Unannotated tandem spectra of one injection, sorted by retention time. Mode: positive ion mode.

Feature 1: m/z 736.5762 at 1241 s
# Dominant [>70%]
184.021
# Minor [10-30%]
186.016 185.001
# Trace [<10%]
497.403

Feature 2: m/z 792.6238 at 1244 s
# Dominant [>70%]
734.641
# Major [30-70%]
651.575
# Minor [10-30%]
733.531 607.610
# Trace [<10%]
774.650 735.549 652.492 606.626 605.654 593.632 184.030

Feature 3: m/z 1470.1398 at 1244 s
# Dominant [>70%]
735.606
# Major [30-70%]
736.592 734.571
# Minor [10-30%]
749.659
# Trace [<10%]
1411.155 919.701 918.712 917.661 750.623 748.609 737.523

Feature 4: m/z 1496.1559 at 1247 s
# Dominant [>70%]
761.628 735.621
# Major [30-70%]
762.610 760.685 736.626 734.633
# Minor [10-30%]
775.642 749.632
# Trace [<10%]
1437.263 945.719 944.775 919.715 918.719 776.598 774.604 760.015 750.598 748.636

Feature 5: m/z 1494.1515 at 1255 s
# Dominant [>70%]
760.595 734.624
# Minor [10-30%]
774.637 748.640 733.867
# Trace [<10%]
1435.036 946.652 945.759 944.704 943.645 917.780 775.507 763.694 762.674 761.635 735.571 732.565 731.512

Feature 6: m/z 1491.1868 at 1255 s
# Dominant [>70%]
943.649 760.602
# Major [30-70%]
731.670
# Minor [10-30%]
774.623 761.595 730.669
# Trace [<10%]
1432.243 944.717 914.795 884.622 863.745 845.805 816.641 775.686 745.765 744.695 732.495 713.628

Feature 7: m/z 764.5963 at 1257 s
# Dominant [>70%]
184.074
# Major [30-70%]
186.078 185.077
# Minor [10-30%]
187.082
# Trace [<10%]
188.084 127.004 125.000

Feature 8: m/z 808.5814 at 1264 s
# Dominant [>70%]
625.519 146.982
# Major [30-70%]
603.537
# Minor [10-30%]
749.512 184.074
# Trace [<10%]
808.586 526.331 504.347 467.254 265.253 247.243 135.117 121.101 109.101 95.086

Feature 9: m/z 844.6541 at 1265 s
# Dominant [>70%]
659.600 184.074
# Minor [10-30%]
321.318
# Trace [<10%]
563.742 525.473 516.288 445.322 352.286 265.255 192.855 121.101 114.843 109.101 95.085

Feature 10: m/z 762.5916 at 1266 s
# Dominant [>70%]
184.014
# Minor [10-30%]
378.346 184.989
# Trace [<10%]
744.656 385.273 186.022

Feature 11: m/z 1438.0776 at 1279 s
# Dominant [>70%]
577.645
# Major [30-70%]
720.523 719.649 718.695 579.667 578.610
# Trace [<10%]
1312.911

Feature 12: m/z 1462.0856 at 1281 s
# Dominant [>70%]
603.600
# Major [30-70%]
744.580 577.625
# Minor [10-30%]
718.616
# Trace [<10%]
746.441 743.373 732.687 719.290 717.928 604.562 578.251 576.963

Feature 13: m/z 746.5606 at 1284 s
# Dominant [>70%]
605.543
# Major [30-70%]
184.074
# Minor [10-30%]
604.540
# Trace [<10%]
603.537 341.298 340.294 339.291 309.300 267.260 266.257 265.254 248.245 186.078 185.077 135.117 121.101 109.102 95.086

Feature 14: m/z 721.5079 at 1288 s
# Dominant [>70%]
580.564 184.013
# Minor [10-30%]
579.572 578.670 185.028
# Trace [<10%]
581.581 577.577 280.319

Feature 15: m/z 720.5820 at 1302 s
# Dominant [>70%]
184.022
# Minor [10-30%]
186.018 185.009
# Trace [<10%]
579.587 578.582 482.442 481.468 480.335 479.357 478.440

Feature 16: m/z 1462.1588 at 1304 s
# Dominant [>70%]
744.620 718.627
# Minor [10-30%]
758.608 732.636
# Trace [<10%]
1403.220 927.662 901.616 868.606 829.720 803.752 745.272 719.504 504.387 480.430 478.414

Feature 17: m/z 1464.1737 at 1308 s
# Dominant [>70%]
720.597
# Major [30-70%]
744.606
# Minor [10-30%]
734.618
# Trace [<10%]
1405.250 927.659 903.615 868.693 759.493 758.610 746.655 745.641 721.300 718.666

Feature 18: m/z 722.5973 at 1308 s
# Dominant [>70%]
184.074
# Minor [10-30%]
186.078 185.077
# Trace [<10%]
125.000 104.107

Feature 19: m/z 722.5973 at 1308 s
# Dominant [>70%]
184.053
# Major [30-70%]
185.068
# Minor [10-30%]
186.030

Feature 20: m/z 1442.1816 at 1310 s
# Dominant [>70%]
721.627
# Major [30-70%]
722.618 720.625
# Minor [10-30%]
736.753 735.692
# Trace [<10%]
1383.173 1382.512 905.676 904.717 903.787 807.841 806.261 734.677 723.331

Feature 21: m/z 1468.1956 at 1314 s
# Dominant [>70%]
747.696 721.678
# Major [30-70%]
748.674 746.704 722.681 720.665
# Minor [10-30%]
761.711 735.662
# Trace [<10%]
1409.315 931.745 930.760 905.701 904.714 762.700 760.746 746.009 736.705 734.673

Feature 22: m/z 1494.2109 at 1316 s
# Dominant [>70%]
747.673
# Major [30-70%]
748.653 746.643
# Minor [10-30%]
761.673 760.663
# Trace [<10%]
1435.224 1434.482 931.692 930.742 929.734 832.830 774.721 773.684 772.625 762.696 749.634 721.637 720.630

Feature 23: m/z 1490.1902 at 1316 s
# Dominant [>70%]
746.654 744.581
# Minor [10-30%]
770.665 760.746 758.641 720.650
# Trace [<10%]
1431.129 953.805 929.719 927.722 903.669 831.715 784.745 769.802 747.506 745.615 734.706 504.413

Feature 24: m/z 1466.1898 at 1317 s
# Dominant [>70%]
746.680 720.629
# Minor [10-30%]
760.674 734.633
# Trace [<10%]
1407.268 929.731 929.020 903.579 870.722 831.843 805.803 747.645 745.994 721.523

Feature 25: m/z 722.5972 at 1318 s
# Dominant [>70%]
184.074
# Minor [10-30%]
186.078 185.077
# Trace [<10%]
125.000

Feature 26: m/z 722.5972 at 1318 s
# Dominant [>70%]
184.067
# Major [30-70%]
185.066
# Minor [10-30%]
186.063
# Trace [<10%]
705.559

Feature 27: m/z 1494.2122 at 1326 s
# Dominant [>70%]
747.667 746.655
# Major [30-70%]
748.640
# Minor [10-30%]
761.691
# Trace [<10%]
1435.355 931.724 930.765 929.609 832.633 773.693 762.751 760.702 721.643

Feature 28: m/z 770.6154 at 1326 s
# Dominant [>70%]
629.639
# Minor [10-30%]
710.603 184.075
# Trace [<10%]
711.613 709.698 631.125 630.295 502.416

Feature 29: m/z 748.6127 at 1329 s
# Dominant [>70%]
184.074
# Minor [10-30%]
186.078 185.077
# Trace [<10%]
125.000

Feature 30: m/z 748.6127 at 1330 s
# Dominant [>70%]
184.047
# Minor [10-30%]
186.045 185.050
# Trace [<10%]
483.456

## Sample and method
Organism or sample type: Homo sapiens
Instrument: LTQ Orbitrap Velos
Study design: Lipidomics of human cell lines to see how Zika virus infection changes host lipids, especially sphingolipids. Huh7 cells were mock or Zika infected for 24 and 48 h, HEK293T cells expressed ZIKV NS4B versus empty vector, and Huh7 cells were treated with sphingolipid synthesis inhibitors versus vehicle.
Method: positive ion mode lipidomics, LC-MS/MS
Strain: HEK293T cell line
Material: cultured cells (lipid extract)
Genotype: empty vector control
Data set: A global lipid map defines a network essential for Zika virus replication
